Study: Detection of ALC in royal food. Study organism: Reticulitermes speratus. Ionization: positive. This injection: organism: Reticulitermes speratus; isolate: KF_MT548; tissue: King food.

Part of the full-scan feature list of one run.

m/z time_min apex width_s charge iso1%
175.9854 0.28 4.9e6 4 1 4
393.2861 0.28 2.2e6 14 1 16
189.9925 0.28 6.0e5 10 - -
210.1701 0.28 2.5e5 5 - -
116.9864 0.29 2.9e7 6 - -
125.0392 0.30 1.9e7 5 - -
172.9881 0.30 5.7e5 8 - -
130.9878 0.31 2.2e6 12 - -
193.9960 0.31 2.1e5 11 - -
118.9794 0.32 9.6e6 6 - -
175.9855 0.32 7.1e6 2 - -
190.0034 0.32 3.7e5 11 - -
132.9585 0.33 5.5e6 7 - -
204.0166 0.33 4.1e5 11 - -
145.9546 0.33 3.9e5 11 - -
159.9927 0.33 1.6e5 5 - -
127.9643 0.33 1.4e5 9 - -
222.0388 0.33 1.4e5 8 - -
143.9591 0.34 8.4e5 11 - -
222.0186 0.34 4.1e5 12 - -
129.9799 0.34 3.8e5 13 - -
371.0887 0.34 2.1e5 7 - -
217.1588 0.34 1.2e5 7 - -
175.9854 0.35 6.6e6 7 - -
125.0964 0.35 1.3e6 12 - -
171.1016 0.35 5.7e5 11 - -
208.0114 0.35 4.0e5 10 - -
161.9697 0.35 2.4e5 8 - -
155.0701 0.35 1.7e5 6 - -
155.9954 0.35 1.2e5 3 - -
255.2318 0.35 1.1e5 8 - -
177.9808 0.36 2.3e6 10 - -
127.0756 0.36 3.6e5 11 - -
179.9783 0.36 2.4e5 10 - -
213.1487 0.36 2.0e5 5 - -
194.9962 0.36 1.6e5 9 - -
210.0069 0.36 1.5e5 11 - -
206.0119 0.37 1.8e5 11 - -
208.1624 0.37 1.0e5 4 - -
137.1327 0.38 4.2e6 5 - -
